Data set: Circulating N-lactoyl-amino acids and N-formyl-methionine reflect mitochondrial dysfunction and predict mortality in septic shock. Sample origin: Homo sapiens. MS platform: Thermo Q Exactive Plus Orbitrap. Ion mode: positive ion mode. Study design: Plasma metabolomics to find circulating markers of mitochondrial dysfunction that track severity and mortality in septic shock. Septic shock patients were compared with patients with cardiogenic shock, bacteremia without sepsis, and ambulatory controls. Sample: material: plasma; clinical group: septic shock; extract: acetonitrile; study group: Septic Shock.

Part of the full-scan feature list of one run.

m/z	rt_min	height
267.142	3.85	1.8e5
147.581	3.85	1.6e5
110.071	3.85	1.4e5
206.117	3.85	1.2e5
360.069	3.87	6.5e5
468.259	3.87	5.5e5
355.113	3.87	5.1e5
400.244	3.87	3.5e5
269.138	3.87	3.5e5
539.249	3.87	3.5e5
684.201	3.87	3.1e5
220.119	3.87	2.9e5
225.061	3.87	2.8e5
287.160	3.87	2.7e5
338.087	3.87	2.3e5
614.776	3.87	2.2e5
300.057	3.87	2.2e5
75.055	3.87	1.9e5
446.286	3.87	1.8e5
153.102	3.87	1.6e5
179.074	3.87	1.6e5
119.086	3.89	1.7e6
636.759	3.89	6.3e5
484.211	3.89	5.1e5
480.259	3.89	4.3e5
350.087	3.89	4.1e5
309.133	3.89	2.7e5
331.259	3.89	2.3e5
471.183	3.89	2.0e5
452.300	3.89	1.8e5
494.166	3.89	1.6e5
652.733	3.89	1.5e5
332.074	3.89	1.5e5
396.187	3.89	1.4e5
458.286	3.89	1.4e5
344.182	3.89	1.2e5
95.086	3.91	2.1e6
430.316	3.91	2.1e6
134.060	3.91	2.0e6
173.130	3.91	1.4e6
109.101	3.91	1.3e6
431.184	3.91	8.8e5
152.071	3.91	6.2e5
93.070	3.91	5.1e5
357.050	3.91	5.1e5
963.004	3.91	4.9e5
351.086	3.91	4.3e5
184.097	3.91	4.3e5
148.097	3.91	4.2e5
315.112	3.91	3.3e5
265.074	3.91	3.2e5
698.234	3.91	3.2e5
392.101	3.91	2.9e5
808.904	3.91	2.9e5
414.260	3.91	2.7e5
162.076	3.91	2.2e5
512.179	3.91	2.1e5
138.099	3.91	2.1e5
171.063	3.91	2.0e5
316.150	3.91	1.9e5
136.112	3.91	1.8e5
318.112	3.91	1.6e5
267.071	3.91	1.3e5
343.259	3.92	1.5e6
186.112	3.92	1.3e6
155.107	3.92	1.0e6
230.186	3.92	5.6e5
134.027	3.92	5.3e5
168.102	3.92	4.3e5
360.213	3.92	4.1e5
99.092	3.92	4.0e5
214.144	3.92	3.7e5
285.192	3.92	3.1e5
502.285	3.92	2.2e5
189.087	3.92	2.1e5
422.228	3.92	2.0e5
129.102	3.92	1.5e5
210.089	3.92	1.4e5
507.241	3.92	1.4e5
263.103	3.94	2.2e6
434.228	3.94	1.5e6
285.084	3.94	6.1e5
362.080	3.94	6.1e5
390.176	3.94	5.7e5
412.158	3.94	3.9e5
172.059	3.94	3.8e5
172.145	3.94	3.7e5
561.301	3.94	3.3e5
370.089	3.94	2.0e5
321.156	3.94	1.7e5
352.178	3.94	1.6e5
154.129	3.94	1.4e5
462.246	3.94	1.3e5
216.097	3.94	1.3e5
376.269	3.94	1.2e5
382.150	3.94	1.2e5
137.133	3.94	1.2e5
198.076	3.96	7.5e5
345.238	3.96	7.0e5
262.074	3.96	5.3e5
326.196	3.96	2.8e5
452.239	3.96	2.4e5
487.130	3.96	1.7e5
300.181	3.96	1.7e5
313.100	3.96	1.7e5
196.094	3.98	9.5e5
176.164	3.98	6.0e5
242.048	3.98	4.5e5
202.027	3.98	3.9e5
275.106	3.98	3.5e5
281.113	3.98	3.3e5
88.022	3.98	2.9e5
271.165	3.98	2.7e5
232.166	3.98	2.5e5
199.001	3.98	2.1e5
205.051	3.98	2.1e5
359.102	3.98	1.9e5
256.093	3.98	1.7e5
156.102	3.98	1.6e5
162.022	4.00	1.1e6
302.196	4.00	7.7e5
280.049	4.00	7.5e5
183.069	4.00	6.3e5
457.200	4.00	5.3e5
509.289	4.00	5.1e5
308.056	4.00	4.8e5
488.192	4.00	4.4e5
204.087	4.00	3.5e5
374.254	4.00	2.9e5
554.144	4.00	2.9e5
306.986	4.00	2.8e5
651.965	4.00	2.4e5
104.992	4.00	2.4e5
286.074	4.00	2.2e5
204.123	4.00	2.2e5
310.005	4.00	2.0e5
412.182	4.00	1.6e5
195.088	4.00	1.6e5
823.090	4.00	1.5e5
241.056	4.00	1.5e5
445.171	4.00	1.4e5
244.079	4.00	1.4e5
222.097	4.00	1.3e5
428.301	4.02	1.3e6
244.154	4.02	7.3e5
251.128	4.02	5.7e5
250.038	4.02	5.3e5
584.210	4.02	3.5e5
372.145	4.02	2.9e5
470.181	4.02	2.1e5
176.038	4.02	2.1e5
199.108	4.02	1.9e5
380.256	4.02	1.9e5
374.142	4.02	1.2e5
492.143	4.04	4.8e5
467.152	4.04	4.6e5
227.079	4.04	3.3e5
269.138	4.04	3.1e5
346.223	4.04	2.2e5
299.154	4.04	1.9e5
247.100	4.04	1.6e5
346.114	4.04	1.2e5
88.087	4.06	1.5e6
159.092	4.06	8.9e5
565.262	4.06	8.4e5
146.060	4.06	7.9e5
216.069	4.06	6.5e5
507.274	4.06	6.1e5
293.056	4.06	5.6e5
343.197	4.06	5.6e5
307.126	4.06	4.4e5
462.233	4.06	3.9e5
209.117	4.06	3.4e5
132.081	4.06	3.2e5
439.182	4.06	3.2e5
480.128	4.06	3.1e5
558.290	4.06	2.7e5
130.065	4.06	2.7e5
115.039	4.06	2.6e5
179.037	4.06	2.6e5
229.118	4.06	2.5e5
259.111	4.06	2.5e5
97.028	4.06	1.9e5
435.155	4.06	1.9e5
85.040	4.06	1.7e5
310.092	4.06	1.6e5
352.137	4.06	1.5e5
170.060	4.06	1.4e5
427.159	4.06	1.4e5
164.071	4.06	1.2e5
157.076	4.06	1.2e5
708.359	4.08	5.3e5
176.069	4.08	5.1e5
239.103	4.08	5.1e5
304.212	4.08	4.3e5
144.081	4.08	4.2e5
140.016	4.08	3.3e5
313.143	4.08	2.7e5
130.123	4.08	2.5e5
329.160	4.08	2.1e5
